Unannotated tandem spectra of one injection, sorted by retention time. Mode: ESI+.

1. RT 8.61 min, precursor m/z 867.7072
MZ = [99.0854, 115.1123, 116.1171, 117.0920, 173.1504, 175.1702, 231.1933, 233.1771, 251.1879, 303.1842, 349.3520, 399.3741, 421.3336, 431.2839];
i = [365, 999, 439, 451, 292, 268, 658, 779, 292, 280, 317, 268, 329, 280];

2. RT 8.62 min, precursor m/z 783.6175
MZ = [115.1125, 117.0905, 173.1532, 175.1323, 231.1951, 233.1749, 291.2209, 338.1064, 772.5850, 780.5941, 780.7364, 781.0957, 781.5972, 782.1002];
i = [73, 194, 232, 58, 58, 47, 45, 38, 39, 860, 42, 999, 667, 226];

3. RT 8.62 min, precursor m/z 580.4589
MZ = [117.0927, 173.1543, 203.1630, 214.1562, 231.1981, 233.1737, 269.7194, 568.9320, 569.4379, 571.9139, 577.4478, 577.9503, 578.4455, 578.9526];
i = [269, 317, 256, 239, 243, 387, 282, 195, 739, 317, 930, 999, 565, 200];

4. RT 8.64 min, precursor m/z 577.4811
MZ = [115.1126, 117.0906, 173.1534, 231.1967, 233.1766, 269.7183, 298.7384, 424.3231, 568.9329, 569.4354, 569.9374, 571.4108, 571.9143, 572.4108];
i = [241, 184, 329, 170, 118, 126, 139, 99, 999, 718, 427, 359, 233, 129];

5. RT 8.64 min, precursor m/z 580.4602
MZ = [115.1113, 173.1531, 233.1764, 269.7191, 301.2172, 568.9326, 569.4346, 569.9358, 571.4097, 571.9128, 577.4482, 577.9496, 578.4524, 578.9500];
i = [246, 204, 115, 166, 109, 577, 375, 305, 298, 151, 999, 759, 570, 152];

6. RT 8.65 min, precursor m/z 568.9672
MZ = [115.1113, 117.0906, 118.0942, 159.1380, 173.1519, 174.1574, 231.1946, 233.1736, 241.1981, 269.7176, 272.1965, 298.7399, 327.7583, 485.3493];
i = [298, 482, 267, 259, 999, 259, 754, 364, 346, 394, 259, 508, 289, 294];

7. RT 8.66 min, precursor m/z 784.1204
MZ = [115.1113, 117.0912, 173.1536, 175.1330, 231.1947, 347.2742, 737.4902, 772.5894, 780.5936, 781.0947, 781.5951, 782.0970, 782.2145, 782.6010];
i = [146, 199, 249, 83, 86, 68, 56, 58, 839, 999, 990, 305, 43, 91];

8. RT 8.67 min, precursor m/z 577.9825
MZ = [115.1120, 117.0909, 173.1535, 175.1335, 231.1935, 233.1736, 269.7199, 298.7404, 568.9341, 569.4361, 569.9340, 570.4398, 571.4126, 571.9161];
i = [131, 175, 398, 77, 134, 76, 124, 85, 999, 508, 195, 90, 256, 104];

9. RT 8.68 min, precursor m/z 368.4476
MZ = [91.0539, 263.8594, 268.2633, 366.1376];
i = [162, 188, 188, 999];

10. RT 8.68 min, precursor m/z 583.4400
MZ = [115.1105, 117.0912, 173.1541, 214.1525, 243.1761, 301.2172, 571.4115, 571.9188, 572.4169, 579.9255, 580.4258, 580.9287, 581.4271, 581.9373];
i = [64, 68, 159, 83, 76, 66, 184, 156, 80, 754, 999, 828, 293, 71];

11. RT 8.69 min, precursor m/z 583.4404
MZ = [115.1116, 173.1537, 185.1334, 214.1545, 243.1778, 272.7022, 571.4116, 571.9175, 572.4137, 579.9261, 580.4270, 580.9290, 581.4301, 581.9280];
i = [88, 103, 56, 92, 121, 59, 122, 121, 59, 907, 999, 770, 231, 54];

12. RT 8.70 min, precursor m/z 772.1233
MZ = [115.1134, 117.0882, 173.1543, 231.1946, 233.1754, 269.7167, 289.2382, 356.7834, 386.2977, 407.2976, 444.3543, 485.3492, 763.5776, 769.5848];
i = [567, 384, 999, 711, 403, 451, 355, 519, 327, 336, 538, 346, 327, 461];

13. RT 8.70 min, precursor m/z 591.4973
MZ = [115.1117, 173.1547, 227.2070, 249.1647, 310.3129, 568.9357, 583.4537, 587.7433, 587.9041, 588.4152, 588.9152, 589.3954, 589.4404, 589.7382];
i = [232, 413, 999, 267, 258, 293, 353, 241, 542, 603, 284, 405, 250, 413];

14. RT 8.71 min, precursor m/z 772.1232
MZ = [115.1116, 117.0915, 173.1539, 174.1576, 175.1346, 231.1949, 232.1954, 233.1748, 298.7368, 299.2394, 301.2110, 328.7694, 347.2792, 443.8453];
i = [340, 404, 999, 217, 487, 527, 246, 290, 330, 231, 202, 192, 325, 187];

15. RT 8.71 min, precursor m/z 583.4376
MZ = [173.1532, 214.1565, 231.1951, 233.1761, 243.1785, 301.2197, 571.4146, 571.9127, 572.4103, 579.9270, 580.4276, 580.9291, 581.4308, 581.9323];
i = [120, 91, 95, 91, 92, 123, 90, 211, 113, 972, 999, 691, 298, 113];

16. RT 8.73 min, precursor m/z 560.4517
MZ = [115.1115, 117.0904, 173.1522, 174.1561, 175.1334, 203.1629, 231.1977, 232.1898, 233.1735, 291.2188, 349.2579, 407.3096, 408.2989, 557.9120];
i = [631, 456, 999, 213, 368, 167, 405, 180, 506, 309, 309, 163, 155, 171];

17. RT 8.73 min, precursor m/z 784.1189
MZ = [115.1116, 117.0907, 173.1526, 175.1330, 231.1970, 298.7372, 772.5805, 780.5946, 781.0972, 781.6002, 782.0997, 782.6021];
i = [49, 84, 126, 36, 54, 33, 31, 625, 999, 604, 234, 60];

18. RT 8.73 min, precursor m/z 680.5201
MZ = [327.0781, 337.1062, 365.1337, 366.1396, 383.1374, 384.1494, 439.2012, 440.2102, 495.2672, 496.2724, 607.3889, 663.4535, 664.4540, 665.4601];
i = [326, 220, 378, 283, 421, 271, 574, 177, 311, 181, 126, 999, 783, 142];

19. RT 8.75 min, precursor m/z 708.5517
MZ = [251.0471, 267.1574, 327.0768, 365.1346, 383.1407, 384.1428, 439.2046, 440.2063, 495.2633, 496.2685, 607.3878, 663.4548, 664.4567, 665.4624];
i = [104, 120, 349, 484, 748, 291, 524, 178, 352, 282, 165, 999, 463, 181];

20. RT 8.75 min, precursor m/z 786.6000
MZ = [115.1118, 116.1181, 173.1518, 231.1944, 243.1799, 272.1957, 365.1357, 782.5924, 783.0723, 783.5740, 784.0009, 784.0761, 784.5773, 785.0737];
i = [58, 44, 109, 48, 32, 43, 41, 34, 665, 999, 37, 796, 308, 121];

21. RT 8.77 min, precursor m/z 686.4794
MZ = [119.0599, 127.0783, 175.1299, 233.1749, 258.1489, 283.1506, 312.1078, 395.3635, 439.2771, 486.3485, 665.4551, 666.4601, 675.4508, 681.7745];
i = [702, 513, 702, 567, 513, 540, 594, 594, 567, 621, 837, 999, 594, 621];

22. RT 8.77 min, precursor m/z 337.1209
MZ = [290.8771, 335.1773, 335.2183, 335.3083];
i = [999, 874, 791, 916];

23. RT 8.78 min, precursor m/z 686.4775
MZ = [131.1081, 141.1056, 159.1356, 175.1284, 231.8560, 233.9070, 245.1309, 349.2665, 356.2755, 384.1446, 634.9018, 665.4587, 683.5193, 683.5648];
i = [749, 687, 749, 749, 718, 718, 718, 812, 718, 718, 749, 687, 812, 999];

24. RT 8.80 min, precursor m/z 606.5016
MZ = [214.1525, 231.1957, 233.1675, 298.7488, 299.2504, 540.5838, 544.0237, 597.9536, 598.4552, 598.9576, 599.1256, 599.4570, 600.4386, 604.5118];
i = [204, 233, 233, 190, 211, 197, 219, 999, 386, 561, 197, 270, 284, 277];

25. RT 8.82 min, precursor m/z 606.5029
MZ = [115.1118, 117.0890, 173.1539, 175.1345, 231.1973, 327.7637, 405.3253, 597.9556, 598.4557, 598.9539, 599.4579, 600.4343, 600.9334, 601.4326];
i = [261, 178, 514, 158, 336, 257, 174, 999, 928, 675, 268, 525, 182, 221];

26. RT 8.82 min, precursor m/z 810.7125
MZ = [145.1226, 146.1231, 217.1811, 218.1866, 289.2388, 290.2380, 361.2940, 362.2949, 433.3518, 505.4088, 577.4606, 577.4990, 793.6370, 794.6385];
i = [999, 99, 213, 55, 365, 136, 188, 62, 193, 114, 59, 65, 99, 74];

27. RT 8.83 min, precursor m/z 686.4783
MZ = [173.1135, 173.9856, 201.1361, 201.1615, 267.1216, 282.8493, 296.2008, 384.1481, 443.1898, 457.7983, 467.3379, 610.4052, 665.4486, 666.4669];
i = [408, 469, 489, 510, 387, 428, 469, 510, 428, 408, 428, 592, 999, 816];

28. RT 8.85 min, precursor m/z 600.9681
MZ = [115.1134, 117.0935, 173.1535, 231.1958, 233.1774, 269.7223, 270.2198, 272.1941, 289.2346, 298.7399, 597.9542, 598.4559, 598.9597, 599.4605];
i = [211, 206, 750, 348, 307, 463, 200, 220, 151, 240, 371, 999, 495, 240];

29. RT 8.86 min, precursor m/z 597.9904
MZ = [115.1119, 117.0897, 173.1534, 175.1337, 214.1541, 231.1946, 232.2028, 233.1745, 269.7191, 289.2355, 298.7376, 299.2446, 301.2188, 405.3228];
i = [409, 207, 999, 184, 293, 288, 220, 238, 400, 248, 429, 177, 250, 179];

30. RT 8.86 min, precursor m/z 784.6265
MZ = [115.1114, 117.0904, 173.1530, 231.1970, 233.1737, 365.1354, 780.5953, 781.0964, 781.5974, 782.0983, 782.5963, 783.0720];
i = [81, 41, 108, 52, 46, 34, 288, 634, 478, 237, 70, 999];

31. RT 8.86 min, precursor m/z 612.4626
MZ = [115.1128, 173.1529, 214.1554, 243.1768, 330.2401, 423.3620, 600.4332, 600.9307, 601.4318, 608.9459, 609.4469, 609.9496, 610.4503, 610.9570];
i = [61, 74, 72, 47, 37, 87, 97, 110, 63, 581, 999, 587, 206, 53];

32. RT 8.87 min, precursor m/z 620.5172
MZ = [175.1327, 201.1163, 251.1878, 257.8676, 280.1761, 308.2419, 609.4329, 611.9576, 612.4789, 617.4380, 617.4641, 617.7509, 617.9285, 618.4988];
i = [845, 480, 500, 500, 519, 519, 922, 749, 596, 999, 730, 519, 788, 596];

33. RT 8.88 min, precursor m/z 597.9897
MZ = [115.1108, 117.0916, 173.1538, 175.1324, 214.1550, 231.1942, 233.1755, 241.1966, 243.1771, 269.7193, 272.1971, 289.2366, 298.7389, 327.7628];
i = [509, 189, 999, 139, 165, 390, 205, 140, 238, 423, 233, 158, 320, 144];

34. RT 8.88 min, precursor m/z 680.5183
MZ = [251.0450, 327.0777, 328.0817, 365.1344, 383.1422, 384.1448, 439.2035, 440.2070, 495.2651, 496.2730, 607.3905, 663.4531, 664.4570, 665.4601];
i = [94, 447, 85, 88, 650, 199, 482, 136, 250, 114, 148, 999, 735, 142];

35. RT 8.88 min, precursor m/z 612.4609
MZ = [173.1533, 214.1555, 231.1944, 243.1743, 272.1953, 330.2367, 600.4369, 600.9336, 601.4366, 608.9465, 609.4495, 609.9497, 610.4514, 610.9578];
i = [109, 49, 37, 92, 44, 47, 79, 85, 76, 755, 999, 767, 240, 45];

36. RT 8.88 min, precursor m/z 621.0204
MZ = [117.0922, 173.1525, 231.1974, 356.7795, 563.3774, 611.9678, 612.4678, 612.9672, 613.4841, 617.4489, 617.9359, 618.4377, 618.5111, 619.4119];
i = [340, 170, 232, 227, 160, 175, 278, 201, 206, 273, 185, 376, 216, 999];

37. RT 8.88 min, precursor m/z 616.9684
MZ = [115.1087, 117.0896, 173.1529, 175.1302, 233.1730, 301.9081, 327.7569, 362.2785, 437.3413, 541.9023, 608.4169, 609.4242, 612.4741, 613.4281];
i = [390, 597, 999, 524, 353, 366, 512, 378, 329, 341, 512, 853, 451, 426];

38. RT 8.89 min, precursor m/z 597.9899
MZ = [115.1115, 117.0910, 173.1542, 175.1340, 231.1951, 233.1757, 241.1983, 243.1747, 269.7192, 289.2381, 298.7410, 301.2167, 327.7636, 356.7830];
i = [354, 330, 999, 154, 448, 237, 164, 166, 474, 160, 541, 158, 190, 178];

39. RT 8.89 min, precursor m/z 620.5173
MZ = [117.0897, 123.9379, 173.1529, 175.1330, 201.0771, 231.1957, 309.2039, 328.2540, 598.4615, 616.9410, 617.4436, 617.9394, 618.4282, 618.4751];
i = [578, 313, 469, 746, 289, 433, 518, 361, 373, 843, 999, 590, 554, 626];

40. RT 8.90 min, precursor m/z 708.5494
MZ = [327.0769, 328.0797, 365.1378, 366.1427, 383.1420, 384.1426, 385.1452, 439.2035, 440.2112, 495.2641, 607.3892, 663.4562, 664.4580, 665.4689];
i = [280, 107, 266, 125, 617, 245, 75, 813, 222, 500, 148, 999, 393, 177];

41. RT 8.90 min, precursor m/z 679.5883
MZ = [327.0775, 328.0819, 337.1054, 365.1367, 383.1406, 384.1465, 439.2042, 440.2067, 495.2655, 496.2637, 607.3938, 663.4532, 664.4570, 665.4526];
i = [337, 89, 112, 201, 716, 125, 509, 96, 253, 92, 163, 999, 730, 177];

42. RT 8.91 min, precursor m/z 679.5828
MZ = [251.0470, 327.0785, 338.1122, 365.1339, 366.1336, 383.1425, 384.1396, 439.2045, 440.2061, 495.2641, 607.3939, 663.4537, 664.4557, 665.4657];
i = [106, 298, 100, 244, 88, 623, 169, 561, 294, 219, 209, 999, 423, 188];

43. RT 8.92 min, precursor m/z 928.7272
MZ = [115.1116, 117.0926, 173.1536, 175.1362, 185.1391, 231.1958, 233.1711, 347.2852, 918.1877, 925.6296, 925.7063, 926.1979, 926.7017, 927.1966];
i = [162, 143, 206, 154, 103, 195, 202, 99, 129, 110, 496, 999, 364, 209];

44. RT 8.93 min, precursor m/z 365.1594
MZ = [213.2255, 243.0968, 309.8743, 317.2249, 347.3111, 363.2138];
i = [377, 999, 396, 415, 358, 622];

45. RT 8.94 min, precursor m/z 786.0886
MZ = [115.1112, 173.1536, 365.1384, 781.6089, 782.0990, 782.6032, 783.0722, 783.5746, 784.0752, 784.5777];
i = [35, 71, 35, 40, 76, 57, 804, 999, 470, 192];

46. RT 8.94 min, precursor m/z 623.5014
MZ = [117.0908, 173.1526, 175.1304, 211.1028, 617.4644, 617.8051, 618.1317, 619.1155, 619.9250, 620.4176, 620.4821, 620.9925, 621.4792, 621.9868];
i = [127, 315, 143, 102, 221, 344, 106, 176, 135, 205, 999, 581, 205, 131];

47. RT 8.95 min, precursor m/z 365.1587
MZ = [107.9701, 156.9488, 158.9614, 165.0791, 234.1809, 243.0941, 259.1050, 277.0881];
i = [806, 644, 935, 709, 644, 999, 838, 612];

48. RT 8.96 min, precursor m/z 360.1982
MZ = [105.0344, 106.0410, 107.9659, 158.9711, 163.0753, 164.0789, 189.0579, 210.9500, 336.9415];
i = [200, 56, 81, 48, 999, 104, 71, 53, 48];

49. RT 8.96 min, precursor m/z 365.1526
MZ = [98.9865, 151.0971, 158.9652, 192.9403, 243.0994, 328.2145, 363.1687];
i = [400, 400, 707, 292, 999, 292, 292];

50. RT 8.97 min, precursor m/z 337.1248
MZ = [247.1367, 335.3376];
i = [904, 999];

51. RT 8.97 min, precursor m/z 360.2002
MZ = [105.0344, 124.8582, 158.9640, 163.0755, 164.0799, 217.0751];
i = [238, 71, 58, 999, 122, 61];

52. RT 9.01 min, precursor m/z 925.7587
MZ = [115.1122, 173.1527, 922.0104, 923.0156, 924.0164];
i = [33, 81, 999, 369, 56];

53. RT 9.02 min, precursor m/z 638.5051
MZ = [115.1113, 117.0897, 173.1551, 231.1941, 298.7375, 626.9769, 627.4785, 628.4847, 629.4511, 629.9534, 635.4905, 635.9908, 636.4908, 636.9918];
i = [118, 94, 184, 100, 59, 211, 238, 64, 76, 63, 999, 897, 455, 208];

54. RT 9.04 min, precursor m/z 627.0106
MZ = [115.1123, 117.0902, 173.1528, 175.1299, 231.1951, 233.1749, 269.7210, 289.2437, 298.7453, 327.7607, 619.1151, 624.7928, 625.1262, 625.4728];
i = [411, 400, 999, 302, 681, 461, 444, 296, 686, 280, 346, 730, 379, 500];

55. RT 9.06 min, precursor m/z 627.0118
MZ = [115.1121, 117.0906, 173.1535, 214.1565, 231.1954, 233.1735, 269.7214, 289.2389, 298.7417, 327.7625, 328.2614, 624.7922, 625.1275, 625.4642];
i = [449, 200, 999, 279, 502, 500, 758, 304, 479, 315, 223, 281, 520, 336];

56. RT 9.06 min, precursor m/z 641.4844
MZ = [115.1108, 173.1544, 233.1744, 243.1771, 629.4525, 629.9547, 637.9675, 638.4684, 638.9693, 639.4728, 639.9742];
i = [39, 77, 35, 38, 72, 34, 720, 999, 500, 203, 46];

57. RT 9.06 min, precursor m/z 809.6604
MZ = [115.0761, 115.1106, 173.1543, 175.1316, 231.2043, 232.1983, 245.1372, 311.2163, 313.3031, 337.0946, 365.1443, 563.3777, 717.4998, 807.4487];
i = [622, 777, 777, 799, 577, 844, 599, 533, 533, 999, 599, 533, 733, 999];

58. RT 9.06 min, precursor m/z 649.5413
MZ = [97.0673, 115.1124, 173.1531, 241.2307, 311.1251, 337.1050, 338.1089, 563.4642, 641.4916, 645.9551, 646.4552, 646.5455, 646.9609, 647.4591];
i = [223, 338, 322, 248, 206, 999, 413, 223, 297, 834, 966, 264, 264, 495];

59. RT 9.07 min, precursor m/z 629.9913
MZ = [115.1116, 117.0910, 173.1534, 214.1559, 231.1946, 233.1739, 269.7173, 289.2348, 298.7388, 301.2158, 626.9779, 627.4787, 627.9805, 628.4749];
i = [264, 308, 810, 146, 309, 152, 225, 149, 142, 160, 751, 999, 349, 230];

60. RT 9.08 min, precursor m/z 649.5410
MZ = [115.1119, 173.1526, 280.1808, 337.1067, 338.1073, 559.3593, 629.9717, 637.9352, 640.5398, 640.9987, 645.9533, 646.4539, 646.9564, 647.4467];
i = [803, 421, 304, 999, 500, 529, 304, 294, 274, 314, 500, 989, 627, 314];

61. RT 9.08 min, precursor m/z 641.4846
MZ = [115.1116, 173.1527, 214.1571, 629.4543, 629.9564, 637.9673, 638.4705, 638.9706, 639.4747, 639.9746];
i = [34, 63, 53, 58, 48, 922, 999, 446, 158, 49];

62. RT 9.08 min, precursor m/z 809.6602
MZ = [115.1122, 117.0897, 133.1018, 173.1524, 174.1514, 231.1937, 233.1767, 315.8983, 427.3087, 640.4443, 640.9739, 641.4328, 737.3226, 807.0668];
i = [573, 393, 236, 999, 247, 774, 404, 292, 269, 314, 471, 325, 247, 359];

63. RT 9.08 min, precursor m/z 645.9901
MZ = [173.1541, 267.2386, 337.1067, 452.2850, 561.3406, 563.4591, 637.9437, 638.8000, 640.9893, 641.4811, 642.4521, 642.4843, 642.9499, 643.4679];
i = [575, 424, 545, 394, 469, 454, 954, 409, 469, 636, 500, 999, 545, 469];

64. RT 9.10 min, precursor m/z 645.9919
MZ = [115.1152, 161.0928, 173.1553, 231.2298, 278.2390, 445.2599, 626.9672, 637.4269, 639.0513, 641.9609, 642.0755, 642.9536, 643.4456, 643.4894];
i = [500, 400, 833, 533, 533, 516, 500, 649, 433, 683, 483, 999, 500, 699];

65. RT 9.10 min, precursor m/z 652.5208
MZ = [115.1133, 232.1982, 337.1053, 338.1073, 570.3452, 640.9946, 648.4590, 649.4360, 649.5023, 649.8723, 649.9350, 650.0023, 650.5063, 651.0048];
i = [105, 77, 277, 64, 62, 118, 69, 95, 999, 64, 103, 575, 483, 272];

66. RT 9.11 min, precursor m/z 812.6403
MZ = [115.1124, 117.0901, 173.1521, 175.1328, 231.1940, 233.1754, 272.2128, 291.2230, 801.0947, 809.6141, 810.1174, 810.6193, 810.8818, 811.1201];
i = [77, 54, 126, 57, 95, 50, 42, 57, 57, 999, 948, 683, 41, 308];

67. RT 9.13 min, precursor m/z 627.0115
MZ = [115.1114, 117.0902, 173.1525, 174.1590, 231.1951, 233.1745, 243.1741, 269.7180, 289.2366, 298.7411, 327.7599, 385.7994, 624.7939, 625.1270];
i = [205, 193, 999, 167, 408, 205, 259, 289, 199, 292, 229, 161, 253, 197];

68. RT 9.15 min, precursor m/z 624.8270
MZ = [115.1122, 173.1537, 175.1334, 231.1945, 233.1730, 250.2092, 269.7194, 298.7431, 299.2469, 327.7560, 356.7831, 617.4691, 617.8015, 622.9381];
i = [481, 999, 476, 571, 396, 270, 402, 719, 259, 587, 322, 354, 555, 433];

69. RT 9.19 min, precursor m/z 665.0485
MZ = [117.0910, 173.1554, 255.2340, 301.9045, 359.2554, 427.3084, 429.2958, 439.6517, 655.9927, 661.5369, 662.4728, 662.5930, 662.8808, 663.4150];
i = [999, 768, 369, 461, 400, 384, 415, 384, 584, 431, 507, 461, 415, 615];

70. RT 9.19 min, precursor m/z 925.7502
MZ = [115.1114, 117.0884, 173.1539, 231.1971, 233.1755, 289.2402, 922.0111, 923.0103, 924.0166];
i = [39, 53, 59, 84, 74, 34, 999, 312, 64];

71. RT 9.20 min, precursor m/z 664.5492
MZ = [115.1110, 117.0908, 173.1519, 175.1335, 231.1962, 357.2891, 365.1333, 405.3117, 655.9956, 656.4969, 657.0004, 658.4732, 661.4508, 662.5215];
i = [258, 388, 340, 238, 530, 258, 292, 231, 456, 999, 333, 218, 224, 272];

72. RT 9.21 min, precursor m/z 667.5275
MZ = [115.1105, 173.1532, 175.1392, 231.1942, 233.1735, 270.2202, 298.7450, 347.2798, 656.0013, 656.4969, 664.5103, 665.0123, 665.5139, 666.0145];
i = [95, 105, 86, 118, 84, 86, 72, 78, 97, 90, 999, 810, 629, 149];

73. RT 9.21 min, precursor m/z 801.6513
MZ = [108.0711, 115.1128, 117.0885, 173.1542, 188.1484, 231.1945, 232.2011, 233.1763, 269.7251, 327.7587, 347.2822, 554.4346, 744.5306, 799.8967];
i = [305, 999, 389, 757, 273, 799, 389, 410, 263, 746, 316, 263, 284, 294];

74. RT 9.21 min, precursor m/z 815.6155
MZ = [115.1114, 173.1535, 231.1906, 445.3047, 811.6218, 812.0925, 812.5938, 813.0947, 813.5989, 813.9152, 814.0923];
i = [65, 114, 47, 31, 38, 594, 999, 602, 250, 31, 109];

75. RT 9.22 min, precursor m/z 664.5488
MZ = [115.1134, 117.0889, 173.1548, 175.1299, 231.1930, 269.7204, 298.7283, 356.7791, 415.3292, 655.9944, 656.4957, 657.0018, 658.4815, 658.9788];
i = [200, 280, 400, 265, 283, 236, 182, 156, 167, 872, 999, 385, 182, 142];

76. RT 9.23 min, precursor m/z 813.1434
MZ = [115.1110, 117.0915, 173.1544, 175.1328, 231.1959, 233.1750, 269.7191, 801.5977, 809.6141, 810.1162, 810.6158, 811.1207, 811.6182];
i = [105, 98, 171, 34, 47, 40, 41, 37, 742, 999, 512, 257, 103];

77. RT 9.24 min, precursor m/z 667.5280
MZ = [115.1113, 117.0913, 173.1540, 231.1956, 269.7178, 655.9968, 656.4990, 657.0016, 658.4756, 658.9702, 664.5110, 665.0134, 665.5136, 666.0156];
i = [73, 45, 96, 46, 54, 110, 119, 52, 40, 40, 879, 999, 382, 126];

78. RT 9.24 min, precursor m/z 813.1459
MZ = [115.1116, 117.0911, 173.1540, 175.1320, 231.1971, 233.1750, 289.2361, 371.2322, 809.6151, 810.0343, 810.1169, 810.6187, 811.1169, 811.6210];
i = [87, 79, 205, 39, 84, 43, 37, 34, 540, 40, 999, 747, 237, 78];

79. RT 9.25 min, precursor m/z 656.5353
MZ = [115.1102, 173.1539, 175.1315, 176.1348, 231.1957, 233.1682, 243.1735, 269.7203, 298.7410, 327.7603, 357.2795, 357.7855, 405.3132, 654.5266];
i = [672, 599, 242, 321, 666, 303, 399, 999, 339, 266, 224, 266, 230, 303];

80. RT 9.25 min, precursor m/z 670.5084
MZ = [115.1102, 173.1530, 214.1569, 272.1938, 658.9750, 666.9883, 667.4899, 667.9928, 668.4926, 668.9930];
i = [59, 69, 36, 33, 31, 999, 999, 458, 155, 84];

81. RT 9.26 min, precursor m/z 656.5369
MZ = [115.1106, 117.0910, 173.1541, 231.1939, 233.1717, 241.1988, 243.1785, 269.7181, 270.2212, 272.2023, 289.2347, 356.7833, 385.8012, 405.3189];
i = [308, 194, 999, 414, 211, 149, 182, 296, 156, 149, 137, 168, 159, 170];

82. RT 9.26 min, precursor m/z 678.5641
MZ = [115.1095, 117.0853, 155.0713, 173.1504, 337.1033, 338.1068, 365.1338, 366.1339, 665.4432, 674.9736, 675.4785, 675.9775, 676.4718, 676.9877];
i = [227, 172, 179, 317, 923, 544, 999, 476, 193, 455, 558, 276, 255, 310];

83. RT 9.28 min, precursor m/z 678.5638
MZ = [115.1144, 173.1556, 177.0911, 255.2308, 256.2343, 337.1028, 365.1352, 366.1388, 656.0013, 663.4499, 674.9826, 675.4733, 675.9786, 676.4819];
i = [162, 216, 199, 431, 298, 713, 999, 133, 145, 240, 415, 543, 460, 207];

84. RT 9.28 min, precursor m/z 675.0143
MZ = [117.0911, 150.0739, 255.2321, 281.1865, 309.2723, 325.2707, 337.0995, 365.1390, 472.0946, 666.4719, 670.9672, 671.4653, 671.9620, 673.4953];
i = [357, 226, 233, 211, 226, 190, 714, 999, 197, 335, 452, 372, 292, 248];

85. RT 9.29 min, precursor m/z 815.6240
MZ = [115.1108, 173.1538, 811.6200, 812.0917, 812.5951, 813.0963, 813.5935, 814.0999];
i = [45, 61, 49, 631, 999, 480, 227, 58];

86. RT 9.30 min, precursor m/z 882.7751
MZ = [145.1227, 146.1262, 217.1805, 289.2372, 290.2398, 361.2931, 433.3544, 505.4070, 577.4684, 578.4670, 794.6199, 865.6917, 866.6938, 867.6962];
i = [999, 107, 290, 375, 87, 83, 119, 83, 66, 40, 40, 55, 65, 52];

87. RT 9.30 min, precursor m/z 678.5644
MZ = [173.1538, 199.1699, 233.1761, 255.2326, 256.2367, 337.1061, 338.1147, 365.1330, 366.1392, 674.9741, 675.4775, 675.9755, 676.4723, 676.9806];
i = [457, 246, 218, 703, 223, 625, 268, 999, 491, 731, 519, 736, 296, 179];

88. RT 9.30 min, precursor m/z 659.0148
MZ = [115.1114, 117.0906, 173.1537, 175.1357, 231.1954, 233.1744, 269.7184, 289.2365, 298.7388, 301.2167, 655.9984, 656.4984, 656.9989, 657.4988];
i = [480, 209, 622, 188, 353, 229, 390, 201, 275, 297, 999, 823, 391, 220];

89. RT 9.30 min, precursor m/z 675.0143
MZ = [115.1138, 173.1544, 195.1306, 231.1944, 255.2303, 337.1021, 365.1366, 666.4496, 666.9556, 667.4597, 670.9737, 671.4753, 671.9712, 672.5019];
i = [468, 360, 243, 333, 999, 684, 846, 396, 351, 306, 702, 630, 315, 531];

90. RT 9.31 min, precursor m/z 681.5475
MZ = [175.1308, 255.2306, 337.1048, 338.1093, 365.1343, 670.5193, 678.4467, 678.5247, 678.5846, 679.0272, 679.4632, 679.5258, 679.5966, 680.0306];
i = [83, 263, 278, 92, 234, 158, 136, 585, 283, 999, 83, 412, 118, 99];

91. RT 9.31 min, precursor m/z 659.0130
MZ = [115.1125, 117.0903, 173.1540, 175.1320, 214.1540, 231.1959, 233.1754, 269.7214, 298.7402, 347.2771, 655.9984, 656.5004, 657.0002, 657.5051];
i = [275, 170, 701, 130, 111, 340, 179, 163, 249, 120, 828, 999, 482, 180];

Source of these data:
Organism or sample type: Homo sapiens
MS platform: maXis
Material: skin swab
Dataset: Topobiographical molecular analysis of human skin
